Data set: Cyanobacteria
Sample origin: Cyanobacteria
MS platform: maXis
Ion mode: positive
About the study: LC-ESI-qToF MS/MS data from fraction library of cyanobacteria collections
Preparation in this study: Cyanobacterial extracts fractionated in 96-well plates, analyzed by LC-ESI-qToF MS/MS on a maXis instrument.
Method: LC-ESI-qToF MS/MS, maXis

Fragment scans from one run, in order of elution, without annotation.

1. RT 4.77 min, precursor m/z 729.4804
149.0928 : 58; 309.2024 : 574;
310.2062 : 132; 323.1966 : 128;
383.2192 : 562; 384.2209 : 141;
443.2390 : 1000; 444.2432 : 256;
445.2420 : 40; 461.2477 : 46

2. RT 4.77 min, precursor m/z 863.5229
323.1979 : 57; 324.2011 : 23;
383.2194 : 660; 384.2222 : 150;
443.2404 : 1000; 444.2433 : 255;
445.2466 : 32; 461.2466 : 43

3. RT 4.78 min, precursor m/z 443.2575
211.0605 : 45; 236.1338 : 30;
251.2000 : 52; 323.1958 : 59;
383.2175 : 1000; 384.2212 : 213;
385.2250 : 73; 386.2351 : 53;
401.2282 : 52; 403.2266 : 30

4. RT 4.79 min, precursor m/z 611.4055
199.0658 : 200; 211.0626 : 1000;
229.0735 : 478; 239.0936 : 180;
307.1576 : 900; 308.1607 : 466;
325.1659 : 941; 326.1675 : 192;
343.1775 : 260; 384.1760 : 148

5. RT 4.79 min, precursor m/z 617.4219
120.0870 : 57; 145.0236 : 74;
217.0813 : 64; 313.1743 : 145;
331.1098 : 59; 331.1839 : 1000;
332.1891 : 366; 333.2022 : 58;
403.2386 : 105; 615.3414 : 67

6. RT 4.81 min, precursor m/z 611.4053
211.0628 : 907; 212.0679 : 123;
225.0780 : 128; 229.0726 : 356;
307.1579 : 1000; 308.1591 : 164;
325.1665 : 735; 326.1709 : 173;
343.1761 : 248; 383.1713 : 214

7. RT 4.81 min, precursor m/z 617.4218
145.0200 : 75; 179.1226 : 73;
229.0809 : 75; 233.0754 : 107;
314.1796 : 127; 331.1855 : 1000;
332.1876 : 186; 333.2006 : 165;
399.1683 : 96; 548.2847 : 77

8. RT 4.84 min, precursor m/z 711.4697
291.1919 : 1000; 292.1971 : 184;
293.1947 : 47; 323.1996 : 52;
383.2161 : 123; 403.2405 : 37;
429.2564 : 36; 443.2388 : 212;
444.2425 : 54; 708.3014 : 53

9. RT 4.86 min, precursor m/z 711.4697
291.1915 : 1000; 292.1952 : 215;
323.1949 : 40; 375.1885 : 35;
383.2182 : 91; 384.2240 : 33;
443.2389 : 201; 444.2415 : 73;
445.2485 : 33; 709.4069 : 32

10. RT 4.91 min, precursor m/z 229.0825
107.0853 : 78; 124.0251 : 66;
149.1306 : 78; 168.9444 : 88;
173.1314 : 65; 179.0892 : 69;
181.0514 : 136; 199.0450 : 73;
211.0617 : 1000; 212.0681 : 155

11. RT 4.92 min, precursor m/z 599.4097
149.0915 : 30; 207.0979 : 624;
208.0999 : 335; 209.1021 : 78;
292.1939 : 42; 309.2016 : 1000;
310.2061 : 837; 311.2079 : 221;
312.2112 : 37; 313.1745 : 164

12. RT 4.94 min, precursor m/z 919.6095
211.0619 : 895; 229.0752 : 449;
269.1035 : 416; 307.1567 : 1000;
325.1662 : 865; 405.1576 : 393;
501.2510 : 518; 633.3694 : 924;
634.3688 : 429; 639.3822 : 746

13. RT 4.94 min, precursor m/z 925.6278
211.0643 : 362; 229.0781 : 405;
307.1582 : 272; 331.1851 : 310;
357.1459 : 646; 639.3801 : 1000;
640.3822 : 253; 643.3670 : 340;
922.0112 : 566; 923.0118 : 314

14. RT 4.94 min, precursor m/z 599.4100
155.1050 : 24; 207.0981 : 613;
208.1013 : 339; 209.1018 : 42;
309.2023 : 849; 310.2057 : 1000;
311.2073 : 159; 312.2151 : 26;
313.1722 : 116; 314.1803 : 28

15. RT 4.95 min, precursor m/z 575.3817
159.0009 : 39; 207.0954 : 63;
289.1557 : 103; 291.1925 : 1000;
292.1963 : 64; 307.1554 : 62;
309.2021 : 150; 310.2067 : 41;
343.1874 : 38; 350.1950 : 36

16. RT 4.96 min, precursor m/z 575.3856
119.0881 : 60; 156.1777 : 64;
207.1007 : 78; 289.1529 : 350;
291.1913 : 1000; 292.1953 : 234;
293.2122 : 90; 309.2011 : 327;
310.2097 : 70; 435.1601 : 56

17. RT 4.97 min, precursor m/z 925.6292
211.0632 : 742; 229.0760 : 418;
313.1733 : 366; 325.1639 : 310;
331.1864 : 350; 357.1440 : 1000;
639.3806 : 953; 643.3629 : 302;
922.0079 : 678; 923.0085 : 307

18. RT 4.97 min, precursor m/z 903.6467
217.0799 : 220; 229.0784 : 334;
307.1570 : 101; 313.1737 : 271;
325.1678 : 81; 331.1840 : 1000;
332.1867 : 225; 617.3995 : 445;
618.4055 : 142; 619.4089 : 77

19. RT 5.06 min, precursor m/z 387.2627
180.1175 : 215; 207.0975 : 287;
230.8862 : 342; 301.1145 : 205;
309.2042 : 1000; 310.2112 : 267;
325.2091 : 440; 331.1822 : 248;
338.0923 : 199; 385.2348 : 440

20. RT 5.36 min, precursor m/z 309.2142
179.0667 : 1000; 180.0691 : 109;
207.0978 : 90; 212.1653 : 65;
230.9581 : 66; 238.0735 : 58;
275.1916 : 67; 293.2103 : 57;
307.1601 : 63; 307.2228 : 66

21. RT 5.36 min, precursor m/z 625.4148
50.0435 : 948; 115.0505 : 827;
151.0789 : 862; 233.0833 : 845;
280.1097 : 827; 357.2021 : 827;
362.2263 : 896; 508.2884 : 827;
565.2333 : 1000; 586.7172 : 983

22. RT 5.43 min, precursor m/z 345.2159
156.1377 : 300; 213.1314 : 395;
263.1365 : 300; 267.1096 : 385;
285.2172 : 355; 290.1676 : 425;
321.1325 : 330; 331.1712 : 300;
343.1886 : 690; 343.2213 : 1000

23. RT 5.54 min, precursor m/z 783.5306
299.1964 : 581; 300.1958 : 253;
303.1910 : 583; 304.1952 : 174;
305.1931 : 141; 327.2260 : 174;
343.2231 : 181; 386.2423 : 140;
403.2441 : 1000; 404.2487 : 619

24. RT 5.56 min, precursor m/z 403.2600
178.0931 : 161; 299.1960 : 795;
300.2000 : 136; 303.1915 : 1000;
304.1918 : 302; 327.2306 : 381;
343.2201 : 336; 344.2249 : 137;
386.2400 : 224; 401.2373 : 208

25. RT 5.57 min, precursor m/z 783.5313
299.1962 : 255; 303.1888 : 346;
304.1957 : 126; 325.2128 : 119;
327.2300 : 143; 335.2178 : 150;
349.2032 : 156; 403.2423 : 1000;
404.2492 : 298; 470.0655 : 135

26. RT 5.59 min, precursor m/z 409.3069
125.0957 : 273; 135.0728 : 263;
145.0983 : 268; 214.9865 : 258;
251.0925 : 526; 277.1461 : 289;
327.1562 : 289; 335.2183 : 1000;
362.2449 : 268; 407.2748 : 412

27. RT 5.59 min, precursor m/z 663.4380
221.0818 : 468; 222.0861 : 150;
239.0936 : 591; 240.0968 : 173;
251.0942 : 445; 257.1045 : 275;
333.1697 : 457; 349.1964 : 1000;
350.2010 : 407; 351.1814 : 345

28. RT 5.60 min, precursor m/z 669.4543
165.0274 : 163; 228.1076 : 308;
245.1138 : 249; 257.1123 : 169;
337.2276 : 180; 349.1954 : 324;
357.1999 : 1000; 358.2011 : 379;
359.2186 : 546; 362.2356 : 180

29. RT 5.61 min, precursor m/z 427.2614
133.1024 : 30; 159.1190 : 31;
221.0857 : 24; 307.2027 : 53;
333.1813 : 27; 357.2021 : 34;
367.2232 : 1000; 368.2267 : 205;
369.2279 : 51; 409.2400 : 21

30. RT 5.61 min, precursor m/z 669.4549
173.0512 : 128; 228.1090 : 218;
245.1099 : 131; 329.2061 : 96;
335.2137 : 113; 339.1909 : 213;
357.2001 : 1000; 358.2011 : 266;
359.2184 : 267; 361.2312 : 81

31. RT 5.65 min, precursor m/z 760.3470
227.1058 : 381; 335.2195 : 874;
357.1967 : 1000; 361.2321 : 498;
379.2489 : 403; 421.2329 : 571;
450.1171 : 558; 651.2592 : 667;
716.2924 : 762; 758.3560 : 441

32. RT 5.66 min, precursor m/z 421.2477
136.1182 : 538; 146.9777 : 538;
179.0661 : 513; 267.2181 : 612;
285.2245 : 756; 303.1527 : 763;
321.1588 : 750; 333.1703 : 1000;
401.2607 : 556; 419.2755 : 550

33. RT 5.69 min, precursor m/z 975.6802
211.0636 : 184; 251.0937 : 398;
269.1039 : 265; 333.1731 : 1000;
334.1778 : 229; 351.1837 : 748;
369.1958 : 261; 545.3139 : 385;
546.3147 : 146; 645.4045 : 241

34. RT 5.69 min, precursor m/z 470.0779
241.1990 : 143; 333.1719 : 145;
349.1399 : 155; 367.2216 : 190;
388.2505 : 184; 427.2371 : 296;
432.0889 : 520; 434.0803 : 437;
436.0620 : 143; 468.0656 : 1000

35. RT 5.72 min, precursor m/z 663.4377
223.0618 : 449; 229.0700 : 284;
333.1720 : 1000; 335.2208 : 219;
349.1935 : 304; 349.2389 : 166;
351.1830 : 551; 351.2195 : 173;
661.3741 : 164; 661.4258 : 514

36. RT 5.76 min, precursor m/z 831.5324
307.2013 : 48; 367.2244 : 1000;
368.2271 : 253; 369.2307 : 25;
427.2441 : 882; 428.2468 : 244;
429.2466 : 34; 430.2520 : 24;
829.5102 : 22

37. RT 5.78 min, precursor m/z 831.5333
307.2013 : 35; 367.2249 : 986;
368.2272 : 221; 369.2286 : 30;
427.2464 : 1000; 428.2491 : 203;
429.2505 : 38

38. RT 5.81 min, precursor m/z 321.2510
117.0704 : 412; 145.1007 : 481;
147.1178 : 542; 176.8315 : 481;
197.0007 : 458; 223.1638 : 1000;
224.1732 : 435; 284.2119 : 565;
301.2183 : 519; 303.2308 : 672

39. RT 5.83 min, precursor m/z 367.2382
139.1137 : 146; 163.1461 : 214;
181.1570 : 234; 189.1553 : 152;
303.2255 : 135; 309.2019 : 163;
327.2005 : 223; 364.2597 : 184;
365.1351 : 1000; 365.2639 : 195

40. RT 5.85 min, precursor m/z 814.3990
307.2027 : 157; 328.1856 : 178;
367.2235 : 1000; 368.2254 : 262;
408.1135 : 652; 410.1116 : 691;
411.1175 : 180; 412.1182 : 278;
427.2422 : 929; 428.2455 : 253

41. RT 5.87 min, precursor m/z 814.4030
311.1241 : 179; 367.2225 : 1000;
368.2258 : 345; 408.1136 : 330;
410.1140 : 509; 411.1180 : 178;
412.1278 : 209; 414.2363 : 210;
427.2406 : 632; 428.2450 : 267

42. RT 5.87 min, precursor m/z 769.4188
361.2397 : 216; 363.2460 : 226;
364.2494 : 120; 365.1355 : 1000;
366.1415 : 247; 367.2219 : 639;
368.2239 : 202; 369.2293 : 111;
427.2464 : 784; 428.2430 : 166

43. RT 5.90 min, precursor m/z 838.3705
307.2026 : 139; 367.2225 : 1000;
368.2263 : 291; 427.2435 : 978;
428.2475 : 379; 429.2584 : 449;
430.2180 : 311; 431.2192 : 174;
432.0878 : 137; 433.2892 : 153

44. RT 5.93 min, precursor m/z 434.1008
107.0874 : 158; 305.1310 : 129;
357.2003 : 178; 366.2184 : 147;
396.1090 : 664; 397.1098 : 143;
398.1025 : 316; 431.2187 : 180;
431.2704 : 151; 432.0865 : 1000

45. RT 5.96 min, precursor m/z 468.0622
284.9975 : 103; 367.2256 : 275;
397.3101 : 101; 427.2433 : 465;
428.2513 : 101; 434.0575 : 239;
464.0776 : 99; 464.9978 : 207;
465.2598 : 116; 466.0472 : 1000

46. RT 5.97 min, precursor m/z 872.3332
267.2097 : 74; 285.2361 : 74;
307.2070 : 182; 367.2246 : 471;
368.2260 : 344; 427.2437 : 1000;
428.2482 : 411; 429.2491 : 93;
462.0904 : 89; 468.0482 : 71

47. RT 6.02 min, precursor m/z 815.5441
307.2072 : 629; 343.2134 : 286;
359.2153 : 391; 361.2329 : 1000;
367.2359 : 274; 371.1643 : 314;
410.1350 : 423; 413.2324 : 270;
427.2464 : 613; 482.0742 : 403

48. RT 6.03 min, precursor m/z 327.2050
144.0647 : 64; 173.0585 : 124;
214.0961 : 1000; 215.0977 : 95;
267.2712 : 55; 285.2841 : 63;
295.1647 : 298; 296.1700 : 93;
296.2569 : 57; 312.1671 : 77

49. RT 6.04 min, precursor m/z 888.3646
307.2036 : 329; 367.2227 : 515;
368.2258 : 137; 427.2440 : 1000;
428.2471 : 275; 429.2581 : 161;
482.0787 : 206; 483.0843 : 213;
484.0767 : 260; 486.0831 : 124

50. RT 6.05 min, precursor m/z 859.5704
275.1287 : 580; 377.2076 : 407;
381.2461 : 420; 395.2208 : 667;
396.2275 : 427; 399.2159 : 427;
403.2505 : 660; 482.0762 : 627;
484.0778 : 1000; 498.0912 : 480

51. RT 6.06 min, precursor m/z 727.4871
233.0769 : 348; 291.1313 : 330;
319.1853 : 251; 339.1874 : 260;
343.2277 : 286; 367.2137 : 269;
427.2396 : 670; 521.3472 : 260;
724.5084 : 264; 725.4134 : 1000

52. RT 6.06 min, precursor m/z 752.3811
143.0851 : 317; 152.0686 : 448;
170.0804 : 317; 184.0994 : 322;
291.1924 : 339; 422.1676 : 716;
537.2379 : 1000; 710.3021 : 339;
749.4946 : 361; 750.4905 : 328

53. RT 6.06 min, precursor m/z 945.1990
446.1005 : 254; 447.1047 : 99;
448.1006 : 348; 450.0962 : 113;
482.0781 : 599; 483.0828 : 240;
484.0757 : 1000; 485.0758 : 184;
486.0725 : 547; 487.0762 : 89

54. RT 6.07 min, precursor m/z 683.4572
235.1233 : 402; 244.1439 : 386;
306.1779 : 394; 325.1145 : 379;
335.1164 : 386; 344.2683 : 515;
359.2195 : 417; 361.2358 : 1000;
420.0847 : 409; 485.2928 : 591

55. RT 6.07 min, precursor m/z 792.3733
208.0899 : 455; 235.1233 : 483;
335.1252 : 450; 448.0926 : 433;
482.0810 : 578; 484.0744 : 1000;
486.0783 : 528; 651.2606 : 705;
727.4753 : 616; 788.4567 : 455

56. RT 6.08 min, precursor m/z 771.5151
321.2325 : 343; 327.1892 : 338;
482.0781 : 331; 484.0754 : 401;
752.3502 : 1000; 753.3486 : 544;
754.3500 : 845; 755.3519 : 437;
767.5225 : 352; 769.4528 : 235

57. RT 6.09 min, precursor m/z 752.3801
116.0667 : 1000; 190.0863 : 398;
208.0972 : 393; 299.1546 : 418;
368.1849 : 439; 371.1709 : 490;
397.1530 : 413; 406.1576 : 520;
484.0697 : 439; 519.2109 : 418

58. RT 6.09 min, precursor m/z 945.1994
446.1001 : 349; 448.0977 : 312;
450.0946 : 130; 482.0769 : 700;
483.0823 : 197; 484.0746 : 1000;
485.0782 : 179; 486.0738 : 419;
487.0752 : 138; 488.0688 : 131

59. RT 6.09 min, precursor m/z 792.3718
327.1959 : 358; 415.2407 : 353;
449.0954 : 380; 482.0817 : 1000;
486.0763 : 401; 546.2374 : 412;
619.2333 : 348; 651.2631 : 577;
728.4778 : 369; 730.2863 : 380

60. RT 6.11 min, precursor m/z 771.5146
292.2329 : 202; 347.1700 : 164;
359.2113 : 176; 361.2354 : 343;
405.1516 : 185; 537.2320 : 209;
752.3506 : 1000; 753.3573 : 385;
754.3530 : 505; 769.4299 : 268

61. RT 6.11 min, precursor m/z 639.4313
140.0871 : 1000; 165.1298 : 831;
200.1022 : 873; 232.0907 : 803;
299.1751 : 817; 313.2710 : 775;
328.2120 : 747; 344.6824 : 747;
363.2508 : 986; 400.1236 : 916

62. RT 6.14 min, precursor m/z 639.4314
86.0652 : 684; 216.1060 : 658;
239.1313 : 899; 244.1507 : 684;
257.1427 : 684; 259.1217 : 772;
352.2424 : 962; 433.1660 : 709;
439.3085 : 1000; 553.2921 : 975

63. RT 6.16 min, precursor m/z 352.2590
125.0454 : 120; 165.0888 : 502;
208.1322 : 132; 209.1358 : 159;
210.1468 : 120; 238.1421 : 132;
250.1401 : 1000; 251.1402 : 233;
334.2361 : 174; 335.1919 : 106

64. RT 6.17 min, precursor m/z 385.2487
95.0857 : 925; 155.0781 : 935;
211.1262 : 613; 215.1651 : 559;
239.0311 : 559; 241.1467 : 666;
307.1129 : 613; 309.2147 : 1000;
367.0802 : 548; 383.1980 : 677

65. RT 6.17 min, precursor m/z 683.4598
235.1300 : 824; 239.1271 : 648;
257.1418 : 256; 319.2238 : 216;
352.2468 : 1000; 353.2467 : 361;
367.2465 : 546; 371.1588 : 203;
385.2298 : 214; 679.4357 : 263

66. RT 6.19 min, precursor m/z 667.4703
239.0947 : 1000; 240.0963 : 168;
250.1415 : 254; 257.1045 : 616;
335.1877 : 817; 336.1928 : 203;
352.2451 : 462; 353.1996 : 712;
371.2086 : 169; 439.2356 : 198

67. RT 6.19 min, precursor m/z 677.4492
207.0989 : 379; 250.1394 : 279;
337.2351 : 293; 352.2449 : 599;
359.1825 : 609; 359.2157 : 1000;
360.2188 : 747; 361.2335 : 492;
363.2507 : 308; 443.2767 : 275

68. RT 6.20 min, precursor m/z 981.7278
239.0946 : 1000; 257.1063 : 458;
335.1894 : 938; 353.2003 : 770;
359.2139 : 201; 371.2086 : 262;
439.2344 : 246; 535.3304 : 406;
667.4448 : 836; 668.4488 : 370

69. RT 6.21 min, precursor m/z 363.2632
183.1346 : 146; 234.1663 : 136;
235.1293 : 138; 239.0909 : 237;
257.1088 : 132; 263.1725 : 164;
274.1892 : 135; 331.2177 : 186;
353.1988 : 176; 361.2348 : 1000

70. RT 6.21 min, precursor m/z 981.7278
239.0950 : 776; 240.0970 : 160;
257.1050 : 403; 335.1887 : 1000;
336.1915 : 185; 353.1988 : 574;
439.2377 : 191; 535.3292 : 302;
667.4448 : 908; 668.4485 : 293

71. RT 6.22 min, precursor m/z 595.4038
112.0475 : 503; 133.0863 : 339;
209.0813 : 487; 239.0929 : 1000;
257.0999 : 413; 279.2322 : 757;
280.2353 : 339; 335.1886 : 736;
337.2297 : 360; 593.4774 : 550

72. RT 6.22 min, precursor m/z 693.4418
250.1404 : 517; 259.1300 : 566;
309.2015 : 551; 337.2325 : 627;
352.2432 : 785; 363.2107 : 1000;
363.2422 : 793; 364.2162 : 408;
381.2013 : 426; 561.3405 : 408

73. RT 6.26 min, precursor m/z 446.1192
105.0685 : 122; 337.2352 : 266;
371.0513 : 104; 383.2187 : 209;
410.1241 : 1000; 411.1301 : 218;
412.1232 : 349; 416.0721 : 146;
425.2452 : 128; 426.2503 : 103

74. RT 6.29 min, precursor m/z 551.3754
182.0974 : 329; 184.1010 : 354;
246.0640 : 329; 338.8000 : 342;
359.1840 : 373; 421.2143 : 342;
465.2481 : 1000; 500.3557 : 342;
529.5239 : 424; 548.0904 : 405

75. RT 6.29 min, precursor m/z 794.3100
337.2344 : 828; 338.2364 : 251;
410.1270 : 226; 480.0646 : 729;
482.0597 : 251; 484.0924 : 246;
602.2307 : 229; 758.3014 : 1000;
759.3048 : 702; 760.3046 : 547

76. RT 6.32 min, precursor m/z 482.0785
185.1152 : 154; 211.0637 : 139;
297.2367 : 132; 335.1934 : 213;
353.2018 : 253; 359.1986 : 122;
404.9920 : 225; 450.0088 : 120;
480.0621 : 1000; 480.2243 : 135

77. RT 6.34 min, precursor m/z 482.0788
155.1047 : 297; 175.0054 : 200;
211.0605 : 323; 279.2287 : 168;
335.1866 : 439; 336.1896 : 162;
353.2000 : 184; 444.1036 : 161;
450.0124 : 174; 480.0628 : 1000

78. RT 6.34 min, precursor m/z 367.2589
177.1268 : 149; 187.0685 : 156;
193.1229 : 136; 207.0983 : 1000;
208.1000 : 320; 233.0529 : 139;
319.2257 : 422; 335.1888 : 143;
353.1998 : 207; 365.2657 : 160

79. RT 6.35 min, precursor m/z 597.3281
279.2392 : 168; 280.2367 : 200;
310.2515 : 205; 337.6647 : 149;
481.2277 : 168; 537.2779 : 296;
570.3104 : 189; 577.4738 : 163;
594.4719 : 319; 595.3773 : 1000

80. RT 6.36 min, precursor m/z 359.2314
151.0357 : 643; 155.1051 : 354;
188.0780 : 908; 203.0656 : 323;
205.0789 : 347; 207.1002 : 471;
211.0630 : 401; 217.0806 : 806;
341.2060 : 1000; 357.2008 : 362

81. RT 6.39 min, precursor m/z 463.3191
100.0818 : 412; 156.0751 : 567;
195.0161 : 1000; 323.1952 : 601;
371.0485 : 513; 416.0606 : 513;
421.1169 : 622; 429.2890 : 459;
430.0710 : 757; 432.0432 : 628

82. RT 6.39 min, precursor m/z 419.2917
93.0364 : 438; 123.1159 : 438;
157.0367 : 547; 190.9982 : 438;
229.0786 : 508; 321.2553 : 438;
337.2320 : 1000; 338.2345 : 820;
340.2086 : 445; 388.0617 : 539

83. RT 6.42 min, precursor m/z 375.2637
125.9901 : 537; 173.1273 : 526;
177.0009 : 558; 197.0509 : 547;
245.1809 : 684; 277.1762 : 558;
299.1978 : 537; 345.2371 : 631;
373.1891 : 1000; 373.2232 : 894

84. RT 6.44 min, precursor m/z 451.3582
183.1384 : 281; 263.2368 : 292;
275.2004 : 193; 323.2197 : 181;
337.2325 : 171; 397.3107 : 208;
415.3217 : 251; 433.3319 : 1000;
434.3335 : 555; 435.3462 : 179

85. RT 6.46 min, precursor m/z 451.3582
183.1352 : 222; 263.2356 : 389;
275.2042 : 225; 299.2416 : 236;
337.2339 : 351; 415.3223 : 520;
416.3181 : 255; 417.3268 : 357;
433.3286 : 1000; 434.3338 : 676

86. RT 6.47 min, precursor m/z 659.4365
149.1282 : 123; 207.0933 : 103;
268.1650 : 90; 337.2327 : 145;
341.2047 : 183; 347.2523 : 127;
349.1706 : 119; 363.2498 : 1000;
364.2516 : 459; 525.2825 : 98

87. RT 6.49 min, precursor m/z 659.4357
291.1870 : 183; 319.2266 : 212;
341.2130 : 186; 342.2115 : 243;
347.2546 : 196; 363.2498 : 1000;
364.2498 : 278; 445.2882 : 202;
528.3663 : 194; 539.2897 : 183

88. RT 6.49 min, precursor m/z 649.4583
207.0999 : 340; 208.1045 : 99;
313.1795 : 82; 319.2219 : 125;
333.2078 : 86; 335.1901 : 162;
337.2344 : 1000; 338.2354 : 271;
353.2046 : 133; 612.3685 : 111

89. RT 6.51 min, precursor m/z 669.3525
331.1859 : 171; 335.1905 : 370;
353.2056 : 174; 359.2142 : 214;
365.2639 : 169; 535.2719 : 212;
595.2903 : 1000; 596.2990 : 337;
597.3055 : 202; 651.2743 : 296

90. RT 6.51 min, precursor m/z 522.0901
115.0592 : 155; 117.0676 : 281;
208.1005 : 168; 327.2469 : 176;
431.1223 : 158; 486.0993 : 374;
488.0777 : 179; 519.3282 : 184;
520.0734 : 1000; 520.2856 : 201

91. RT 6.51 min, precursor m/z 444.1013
139.0316 : 604; 147.1155 : 562;
166.0443 : 573; 180.0672 : 594;
335.0371 : 583; 367.0114 : 583;
369.0229 : 948; 370.0170 : 812;
412.0359 : 729; 418.0719 : 1000

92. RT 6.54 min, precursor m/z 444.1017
145.1042 : 492; 157.0490 : 475;
184.0562 : 492; 195.1141 : 508;
331.0417 : 582; 369.2452 : 664;
376.0593 : 492; 412.0436 : 1000;
414.0474 : 721; 415.0397 : 557

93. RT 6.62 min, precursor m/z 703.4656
359.2156 : 68; 361.2296 : 63;
362.2830 : 58; 363.2485 : 1000;
364.2504 : 128; 365.2514 : 69;
375.2146 : 69; 383.2124 : 58;
401.2709 : 61; 403.2730 : 78

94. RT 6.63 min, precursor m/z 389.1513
199.1404 : 46; 210.0815 : 40;
318.1900 : 37; 343.1997 : 46;
353.1595 : 1000; 354.1644 : 178;
355.1566 : 224; 356.1545 : 47;
386.3015 : 57; 387.2502 : 656

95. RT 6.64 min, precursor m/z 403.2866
84.0332 : 159; 135.1214 : 159;
137.0997 : 147; 188.1217 : 147;
298.1336 : 172; 327.2322 : 1000;
343.1689 : 153; 343.2611 : 153;
397.1907 : 156; 401.1951 : 150

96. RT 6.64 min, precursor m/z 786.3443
208.0915 : 723; 343.2279 : 812;
396.1562 : 861; 403.2682 : 723;
404.2731 : 1000; 405.1594 : 614;
444.0792 : 762; 472.2462 : 950;
482.0640 : 831; 576.2526 : 753

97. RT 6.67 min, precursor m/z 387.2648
129.0535 : 429; 257.1175 : 468;
311.2573 : 603; 325.3305 : 429;
335.7258 : 452; 349.1125 : 500;
350.9296 : 476; 353.1593 : 1000;
385.2288 : 547; 385.2881 : 619

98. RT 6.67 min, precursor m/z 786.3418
116.0669 : 133; 199.1077 : 135;
361.2046 : 128; 367.1371 : 133;
403.2689 : 1000; 404.2759 : 255;
411.2520 : 117; 430.0813 : 113;
538.2380 : 110; 748.2595 : 115

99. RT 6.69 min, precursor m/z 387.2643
131.0896 : 600; 139.0332 : 578;
165.0943 : 589; 265.1169 : 655;
271.1361 : 622; 346.1404 : 667;
353.1517 : 766; 385.1720 : 789;
385.2359 : 900; 385.2964 : 1000

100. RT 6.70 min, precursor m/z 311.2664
227.0732 : 602; 250.0386 : 613;
250.2261 : 613; 271.2279 : 613;
277.2163 : 591; 278.0952 : 645;
284.1448 : 1000; 286.1403 : 656;
309.2056 : 677; 309.2346 : 742

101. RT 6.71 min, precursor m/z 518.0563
237.1176 : 77; 271.2130 : 229;
272.2158 : 116; 480.0621 : 792;
481.0656 : 102; 482.0591 : 1000;
483.0590 : 313; 484.0552 : 560;
485.0630 : 141; 516.0362 : 289

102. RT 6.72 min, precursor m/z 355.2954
159.0544 : 616; 161.1313 : 546;
178.0828 : 686; 221.1497 : 581;
229.0686 : 1000; 245.0313 : 570;
249.1924 : 558; 295.1561 : 593;
322.2730 : 837; 353.3419 : 570

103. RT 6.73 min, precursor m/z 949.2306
412.1389 : 143; 448.1186 : 212;
450.1089 : 246; 482.0637 : 102;
484.0929 : 431; 485.0957 : 138;
486.0904 : 1000; 487.0905 : 122;
488.0870 : 330; 490.0881 : 139

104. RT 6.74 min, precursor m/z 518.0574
147.0768 : 34; 274.1034 : 36;
480.0632 : 818; 481.0674 : 149;
482.0609 : 1000; 483.0606 : 221;
484.0572 : 415; 485.0574 : 132;
486.0615 : 69; 516.0393 : 420

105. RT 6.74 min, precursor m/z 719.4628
105.0684 : 823; 226.9546 : 691;
293.1288 : 691; 335.2161 : 1000;
367.2477 : 566; 375.2107 : 699;
399.2097 : 876; 487.3064 : 646;
587.3613 : 629; 685.4429 : 602

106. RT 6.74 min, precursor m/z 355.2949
128.0110 : 628; 145.1042 : 757;
155.0805 : 692; 183.1354 : 615;
234.0416 : 641; 278.1082 : 731;
278.2266 : 872; 322.2688 : 1000;
323.2017 : 654; 337.2811 : 628

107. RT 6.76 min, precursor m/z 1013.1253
480.0614 : 387; 481.0675 : 240;
482.0604 : 646; 483.0629 : 143;
484.0563 : 357; 516.0387 : 396;
518.0375 : 1000; 519.0403 : 228;
520.0369 : 609; 521.0391 : 203

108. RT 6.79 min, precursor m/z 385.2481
91.0562 : 207; 119.0816 : 181;
151.0715 : 188; 215.0566 : 243;
256.1433 : 323; 257.1064 : 635;
311.6772 : 188; 325.2115 : 1000;
325.3337 : 191; 326.2166 : 533

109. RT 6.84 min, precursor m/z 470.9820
395.0017 : 516; 432.9915 : 831;
433.9968 : 264; 434.9868 : 1000;
435.9799 : 264; 436.1244 : 409;
436.9825 : 551; 438.9730 : 276;
468.9696 : 760; 469.2876 : 425

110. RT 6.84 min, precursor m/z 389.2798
171.0983 : 153; 178.1624 : 153;
247.0072 : 162; 272.7372 : 175;
297.1424 : 140; 309.2025 : 688;
310.1958 : 277; 311.2553 : 334;
341.1258 : 145; 387.2486 : 1000

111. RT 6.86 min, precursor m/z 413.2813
95.0844 : 442; 124.9345 : 601;
154.0857 : 374; 165.0702 : 460;
192.9991 : 466; 253.0322 : 540;
318.0367 : 601; 329.0818 : 374;
378.9838 : 540; 411.2430 : 1000

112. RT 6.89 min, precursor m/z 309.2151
97.9903 : 600; 164.1111 : 689;
171.0699 : 611; 221.1486 : 1000;
224.1166 : 611; 235.0750 : 544;
239.1972 : 656; 269.1602 : 544;
291.2610 : 544; 307.2618 : 900

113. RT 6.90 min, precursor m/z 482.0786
233.1181 : 117; 278.1913 : 109;
444.0884 : 931; 445.0901 : 381;
446.0851 : 1000; 447.0914 : 459;
448.0782 : 435; 450.0763 : 178;
479.3232 : 169; 480.0626 : 270

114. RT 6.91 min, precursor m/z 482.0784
222.0434 : 58; 253.9338 : 52;
407.0063 : 66; 444.0863 : 1000;
445.0885 : 245; 446.0821 : 892;
447.0871 : 225; 448.0813 : 347;
449.0821 : 62; 480.0619 : 168

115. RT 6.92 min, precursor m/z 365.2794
138.9776 : 485; 147.0840 : 448;
250.1517 : 425; 251.0748 : 418;
251.1568 : 634; 286.3072 : 619;
315.1375 : 492; 363.1741 : 642;
363.2455 : 1000; 363.2814 : 575

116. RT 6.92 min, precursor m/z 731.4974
377.2289 : 1000; 378.2313 : 221;
379.2426 : 72; 657.2647 : 23

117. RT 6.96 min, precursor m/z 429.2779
151.0127 : 287; 229.1568 : 322;
301.2109 : 287; 311.0799 : 482;
311.2925 : 378; 367.2202 : 856;
369.2393 : 1000; 370.2421 : 574;
411.3198 : 309; 427.2878 : 426

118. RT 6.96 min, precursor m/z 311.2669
145.0979 : 216; 155.1124 : 211;
156.1129 : 207; 159.1149 : 229;
161.0946 : 207; 183.1189 : 291;
183.1377 : 229; 276.0933 : 282;
288.8741 : 216; 309.2060 : 1000
